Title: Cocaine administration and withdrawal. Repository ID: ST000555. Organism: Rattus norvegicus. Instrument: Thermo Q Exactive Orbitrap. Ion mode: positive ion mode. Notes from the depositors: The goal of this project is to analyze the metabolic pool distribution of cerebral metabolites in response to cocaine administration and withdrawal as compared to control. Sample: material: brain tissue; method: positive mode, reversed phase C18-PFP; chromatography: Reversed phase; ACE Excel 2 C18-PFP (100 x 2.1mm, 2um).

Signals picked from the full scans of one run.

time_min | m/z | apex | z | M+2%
4.49 | 490.2 | 4.0e4 | - | -
4.49 | 857.0 | 3.9e4 | - | -
4.49 | 994.8 | 3.8e4 | - | -
4.49 | 671.5 | 3.8e4 | - | -
4.49 | 967.3 | 3.6e4 | - | -
4.49 | 940.2 | 3.4e4 | - | -
4.49 | 291.2 | 3.4e4 | - | -
4.49 | 770.4 | 3.3e4 | - | -
4.49 | 850.9 | 3.2e4 | - | -
4.49 | 983.6 | 3.1e4 | - | -
4.49 | 920.5 | 3.1e4 | - | -
4.49 | 965.5 | 2.9e4 | - | -
4.49 | 509.3 | 2.8e4 | - | -
4.49 | 751.8 | 2.8e4 | - | -
4.50 | 886.8 | 1.2e5 | 1 | 18
4.50 | 803.7 | 1.1e5 | 1 | -
4.50 | 518.0 | 8.3e4 | - | -
4.50 | 876.7 | 7.7e4 | - | -
4.50 | 883.6 | 7.2e4 | - | -
4.50 | 884.5 | 7.1e4 | 1 | -
4.50 | 500.8 | 5.6e4 | 1 | -
4.50 | 878.4 | 5.2e4 | 1 | -
4.50 | 818.9 | 5.1e4 | - | -
4.50 | 684.7 | 5.0e4 | - | -
4.50 | 519.1 | 4.8e4 | - | -
4.50 | 900.2 | 4.7e4 | - | -
4.50 | 931.6 | 4.1e4 | - | -
4.50 | 940.7 | 3.8e4 | 1 | -
4.50 | 505.0 | 3.7e4 | 1 | -
4.50 | 856.5 | 3.6e4 | - | -
4.50 | 513.9 | 3.6e4 | - | -
4.50 | 824.7 | 3.3e4 | - | -
4.50 | 679.0 | 3.3e4 | - | -
4.50 | 894.5 | 2.9e4 | - | -
4.50 | 938.0 | 2.9e4 | - | -
4.50 | 918.3 | 2.7e4 | 1 | -
4.51 | 871.4 | 1.3e5 | - | -
4.51 | 798.0 | 1.1e5 | 1 | 13
4.51 | 866.4 | 7.4e4 | - | -
4.51 | 870.5 | 7.2e4 | - | -
4.51 | 810.9 | 6.7e4 | 1 | -
4.51 | 869.3 | 5.7e4 | 1 | -
4.51 | 818.1 | 5.6e4 | 1 | -
4.51 | 819.9 | 5.4e4 | - | -
4.51 | 815.6 | 5.2e4 | - | -
4.51 | 520.4 | 4.9e4 | - | -
4.51 | 816.5 | 4.4e4 | - | -
4.51 | 880.4 | 4.2e4 | 1 | -
4.51 | 805.5 | 3.9e4 | - | -
4.51 | 892.4 | 3.7e4 | 1 | -
4.51 | 812.7 | 3.7e4 | 1 | -
4.51 | 915.4 | 3.5e4 | - | -
4.51 | 511.7 | 3.3e4 | - | -
4.51 | 868.7 | 3.3e4 | - | -
4.51 | 822.9 | 2.8e4 | - | -
4.52 | 809.1 | 7.9e4 | - | -
4.52 | 868.2 | 5.6e4 | - | -
4.52 | 528.9 | 5.6e4 | - | -
4.52 | 255.0 | 4.7e4 | - | -
4.52 | 916.3 | 4.6e4 | - | -
4.52 | 512.4 | 4.3e4 | - | -
4.52 | 283.9 | 3.7e4 | - | -
4.52 | 898.7 | 3.7e4 | - | -
4.52 | 890.8 | 3.1e4 | - | -
4.52 | 516.0 | 2.7e4 | - | -
4.52 | 247.2 | 1.2e5 | 1 | 17
4.52 | 470.8 | 7.3e4 | - | -
4.52 | 699.6 | 5.6e4 | - | -
4.52 | 926.7 | 4.6e4 | 1 | 23
4.52 | 532.0 | 3.8e4 | - | -
4.52 | 981.0 | 2.7e4 | - | -
4.53 | 540.1 | 8.0e4 | - | -
4.53 | 714.0 | 6.8e4 | 1 | -
4.53 | 448.9 | 4.5e4 | - | -
4.53 | 449.6 | 4.2e4 | - | -
4.53 | 536.0 | 2.8e4 | - | -
4.53 | 821.0 | 2.7e4 | - | -
4.54 | 210.2 | 1.2e5 | - | -
4.54 | 433.5 | 9.1e4 | 1 | -
4.54 | 906.7 | 7.6e4 | - | -
4.54 | 231.2 | 6.9e4 | - | -
4.54 | 432.5 | 4.7e4 | - | -
4.54 | 992.4 | 4.7e4 | - | -
4.54 | 389.4 | 3.9e4 | 1 | -
4.54 | 232.2 | 3.4e4 | - | -
4.54 | 317.2 | 2.9e4 | - | -
4.54 | 551.2 | 7.9e4 | 1 | -
4.54 | 533.9 | 5.9e4 | - | -
4.54 | 542.6 | 4.6e4 | 1 | -
4.54 | 546.8 | 4.5e4 | 1 | -
4.54 | 268.9 | 2.7e4 | - | -
4.55 | 322.3 | 1.2e5 | 1 | 14
4.55 | 562.2 | 5.3e4 | - | -
4.55 | 842.0 | 4.0e4 | - | -
4.55 | 731.4 | 3.4e4 | - | -
4.56 | 743.6 | 7.1e4 | 1 | 28
4.56 | 553.5 | 5.9e4 | 1 | -
4.56 | 195.0 | 5.7e4 | - | -
4.56 | 557.8 | 4.4e4 | 1 | -
4.56 | 549.0 | 4.4e4 | - | -
4.56 | 544.9 | 4.2e4 | - | -
4.56 | 563.9 | 3.7e4 | - | -
4.56 | 988.1 | 3.1e4 | - | -
4.57 | 916.1 | 3.5e4 | - | -
4.57 | 755.2 | 3.1e4 | - | -
4.57 | 573.1 | 8.5e4 | - | -
4.57 | 330.9 | 5.7e4 | - | -
4.57 | 580.0 | 5.5e4 | - | -
4.57 | 574.5 | 5.0e4 | - | -
4.57 | 314.1 | 4.0e4 | - | -
4.57 | 937.5 | 3.8e4 | - | -
4.57 | 758.0 | 3.6e4 | - | -
4.58 | 894.9 | 8.4e4 | - | -
4.58 | 583.9 | 8.0e4 | - | -
4.58 | 200.8 | 4.9e4 | - | -
4.58 | 909.8 | 3.8e4 | 1 | -
4.58 | 585.6 | 3.1e4 | - | -
4.58 | 846.4 | 2.9e4 | - | -
4.59 | 192.2 | 1.1e5 | - | -
4.59 | 895.6 | 8.1e4 | 1 | -
4.59 | 595.1 | 5.0e4 | - | -
4.59 | 929.2 | 4.5e4 | 1 | -
4.59 | 822.1 | 4.4e4 | - | -
4.59 | 902.8 | 4.3e4 | - | -
4.59 | 261.2 | 3.5e4 | - | -
4.60 | 844.8 | 3.9e4 | - | -
4.60 | 597.4 | 3.3e4 | - | -
4.60 | 212.5 | 3.2e4 | - | -
4.60 | 909.4 | 9.6e4 | - | -
4.60 | 606.1 | 7.4e4 | - | -
4.60 | 617.3 | 5.9e4 | - | -
4.60 | 607.2 | 5.5e4 | 1 | -
4.60 | 601.9 | 4.7e4 | - | -
4.60 | 593.4 | 3.1e4 | - | -
4.61 | 480.4 | 4.4e4 | - | -
4.63 | 627.7 | 4.8e4 | - | -
4.63 | 211.3 | 2.7e4 | - | -
4.63 | 316.2 | 3.0e4 | - | -
4.65 | 223.1 | 8.0e4 | - | -
4.65 | 845.8 | 3.7e4 | - | -
4.65 | 317.4 | 3.0e4 | - | -
4.65 | 641.4 | 2.8e4 | - | -
4.67 | 536.3 | 3.5e4 | - | -
4.67 | 539.1 | 3.3e4 | - | -
4.68 | 94.4 | 3.4e4 | - | -
4.69 | 926.5 | 4.9e4 | - | -
4.69 | 559.2 | 4.5e4 | - | -
4.69 | 569.9 | 3.8e4 | - | -
4.70 | 567.6 | 5.0e4 | - | -
4.70 | 208.9 | 3.9e4 | - | -
4.71 | 580.3 | 3.0e4 | - | -
4.71 | 594.6 | 6.8e4 | - | -
4.71 | 160.5 | 4.9e4 | - | -
4.71 | 587.1 | 4.0e4 | - | -
4.71 | 585.5 | 3.7e4 | - | -
4.71 | 605.7 | 3.5e4 | - | -
4.71 | 242.1 | 2.8e4 | - | -
4.72 | 601.6 | 5.7e4 | - | -
4.72 | 598.3 | 5.7e4 | - | -
4.72 | 586.1 | 5.4e4 | - | -
4.72 | 602.8 | 3.8e4 | - | -
4.72 | 592.5 | 3.5e4 | - | -
4.72 | 194.1 | 3.4e4 | - | -
4.73 | 612.1 | 5.0e4 | - | -
4.73 | 603.4 | 3.4e4 | - | -
4.73 | 503.0 | 3.4e4 | - | -
4.73 | 613.8 | 3.1e4 | - | -
4.73 | 505.5 | 2.9e4 | - | -
4.74 | 255.2 | 5.6e4 | - | -
4.74 | 261.1 | 3.7e4 | - | -
4.74 | 629.5 | 3.7e4 | - | -
4.74 | 619.6 | 3.4e4 | - | -
4.74 | 622.5 | 3.2e4 | - | -
4.74 | 630.4 | 6.4e4 | - | -
4.74 | 617.2 | 3.3e4 | - | -
4.74 | 164.2 | 3.2e4 | - | -
4.74 | 510.4 | 2.8e4 | - | -
4.75 | 853.9 | 6.2e4 | - | -
4.75 | 937.1 | 5.4e4 | - | -
4.75 | 627.7 | 3.0e4 | - | -
4.75 | 528.9 | 2.9e4 | - | -
4.75 | 260.2 | 2.9e4 | - | -
4.75 | 621.0 | 2.8e4 | - | -
4.76 | 171.2 | 4.6e4 | - | -
4.76 | 648.5 | 3.1e4 | - | -
4.76 | 550.2 | 5.6e4 | 1 | -
4.76 | 244.2 | 4.4e4 | - | -
4.77 | 396.2 | 1.3e5 | 1 | -
4.77 | 401.5 | 6.4e4 | 1 | -
4.77 | 379.2 | 6.1e4 | 1 | -
4.77 | 958.3 | 4.3e4 | - | -
4.77 | 394.8 | 3.0e4 | - | -
4.78 | 395.5 | 8.1e4 | - | -
4.79 | 812.4 | 5.4e4 | - | -
4.79 | 213.0 | 3.3e4 | - | -
4.80 | 996.4 | 8.9e4 | - | -
4.80 | 985.0 | 6.1e4 | - | -
4.80 | 228.2 | 4.9e4 | - | -
4.80 | 948.2 | 7.2e4 | - | -
4.80 | 204.3 | 5.0e4 | - | -
